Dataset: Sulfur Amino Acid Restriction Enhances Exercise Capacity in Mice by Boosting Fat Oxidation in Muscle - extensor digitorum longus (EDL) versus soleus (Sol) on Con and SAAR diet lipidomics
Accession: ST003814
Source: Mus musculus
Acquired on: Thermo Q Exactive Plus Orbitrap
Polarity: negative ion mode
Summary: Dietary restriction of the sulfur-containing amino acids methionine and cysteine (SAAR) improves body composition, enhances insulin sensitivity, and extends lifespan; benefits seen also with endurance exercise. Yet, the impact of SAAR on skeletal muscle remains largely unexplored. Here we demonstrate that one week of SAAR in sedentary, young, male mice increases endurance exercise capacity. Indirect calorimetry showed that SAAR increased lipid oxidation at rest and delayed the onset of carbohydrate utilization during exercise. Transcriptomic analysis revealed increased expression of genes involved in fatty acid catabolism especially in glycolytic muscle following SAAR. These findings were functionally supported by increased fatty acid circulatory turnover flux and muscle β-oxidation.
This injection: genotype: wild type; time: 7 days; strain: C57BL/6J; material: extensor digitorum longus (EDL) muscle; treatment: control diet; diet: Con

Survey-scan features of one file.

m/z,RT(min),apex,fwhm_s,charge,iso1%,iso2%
753.355,6.63,1.3e5,18,-,-,-
771.358,6.63,1.3e5,35,-,-,-
645.311,6.63,1.3e5,61,-,-,-
527.286,6.63,1.2e5,32,-,-,-
613.264,6.63,1.1e5,16,-,-,-
666.300,6.63,1.1e5,21,-,-,-
531.259,6.63,1.1e5,8,-,-,-
453.250,6.63,1.0e5,38,-,-,-
349.166,6.63,1.0e5,32,-,-,-
708.349,6.63,1.0e5,28,-,-,-
403.235,6.63,9.8e4,20,-,-,-
731.327,6.65,5.9e5,17,1,33,36
758.347,6.65,4.7e5,17,1,38,-
355.213,6.65,3.0e5,55,-,-,-
663.360,6.65,2.9e5,54,1,35,-
435.224,6.65,2.4e5,13,-,-,-
700.305,6.65,2.4e5,35,-,-,-
591.339,6.65,2.3e5,52,-,-,-
515.286,6.65,2.2e5,80,-,-,-
509.216,6.65,1.9e5,69,-,-,-
443.266,6.65,1.9e5,77,-,-,-
735.381,6.65,1.8e5,62,-,-,-
596.295,6.65,1.8e5,61,-,-,-
441.250,6.65,1.8e5,76,-,-,-
536.235,6.65,1.5e5,59,-,-,-
705.371,6.65,1.5e5,55,-,-,-
723.380,6.65,1.5e5,59,-,-,-
405.182,6.65,1.3e5,6,-,-,-
557.297,6.65,1.3e5,80,-,-,-
337.166,6.65,1.3e5,62,-,-,-
744.367,6.65,1.3e5,20,-,-,-
480.209,6.65,1.2e5,8,-,-,-
578.285,6.65,1.2e5,13,-,-,-
463.219,6.65,1.1e5,13,-,-,-
590.327,6.65,1.0e5,17,-,-,-
777.392,6.65,1.0e5,25,-,-,-
471.224,6.65,1.0e5,8,-,-,-
325.166,6.67,5.2e5,51,-,-,-
453.190,6.67,3.2e5,13,-,-,-
726.358,6.67,1.7e5,51,-,-,-
665.375,6.67,1.5e5,44,-,-,-
265.144,6.67,1.4e5,17,-,-,-
811.396,6.67,1.4e5,35,-,-,-
825.412,6.67,1.4e5,42,-,-,-
327.161,6.67,1.2e5,11,-,-,-
650.346,6.67,1.1e5,41,-,-,-
519.282,6.70,3.8e5,62,1,28,-
665.339,6.70,3.8e5,55,1,43,-
457.281,6.70,2.5e5,47,-,-,-
601.323,6.70,2.0e5,18,-,-,-
816.388,6.70,1.9e5,28,-,-,-
633.350,6.70,1.6e5,58,-,-,-
415.271,6.70,1.5e5,58,-,-,-
328.221,6.70,1.3e5,39,-,-,-
703.356,6.70,1.1e5,25,-,-,-
657.290,6.72,5.3e5,37,-,-,-
311.187,6.72,3.8e5,41,-,-,-
381.229,6.72,3.5e5,28,-,-,-
413.255,6.72,2.9e5,53,-,-,-
589.323,6.72,2.9e5,59,-,-,-
742.351,6.72,2.7e5,38,1,46,-
754.396,6.72,2.4e5,39,-,-,-
471.260,6.72,2.3e5,77,-,-,-
455.266,6.72,2.0e5,70,-,-,-
737.360,6.72,1.7e5,77,-,-,-
559.313,6.72,1.7e5,72,-,-,-
329.197,6.72,1.6e5,49,-,-,-
270.208,6.72,1.6e5,10,-,-,-
571.312,6.72,1.5e5,44,-,-,-
631.334,6.72,1.5e5,83,-,-,-
795.402,6.72,1.4e5,45,-,-,-
557.334,6.72,1.3e5,51,-,-,-
800.394,6.72,1.2e5,35,-,-,-
515.249,6.72,1.2e5,10,-,-,-
740.376,6.72,1.2e5,30,-,-,-
665.303,6.72,1.1e5,7,-,-,-
679.356,6.75,5.9e5,46,1,35,-
684.310,6.75,5.4e5,18,1,34,-
626.268,6.75,4.5e5,14,1,26,-
267.160,6.75,3.3e5,61,-,-,-
219.176,6.75,2.9e5,16,-,-,-
363.182,6.75,2.2e5,62,-,-,-
309.135,6.75,2.1e5,10,-,-,-
383.208,6.75,1.9e5,92,-,-,-
224.166,6.75,1.8e5,11,-,-,-
469.281,6.75,1.6e5,55,-,-,-
543.318,6.75,1.3e5,49,-,-,-
738.360,6.75,1.3e5,28,-,-,-
497.276,6.75,1.2e5,44,-,-,-
779.407,6.75,1.2e5,45,-,-,-
798.378,6.75,1.1e5,32,-,-,-
346.175,6.75,1.1e5,6,-,-,-
303.124,6.75,1.0e5,10,-,-,-
722.366,6.75,9.3e4,35,-,-,-
599.248,6.77,5.2e5,14,1,27,26
323.187,6.77,4.7e5,24,-,-,-
345.148,6.77,4.5e5,11,-,-,-
365.197,6.77,2.8e5,79,-,-,-
483.297,6.77,1.8e5,58,-,-,-
355.177,6.77,1.7e5,86,-,-,-
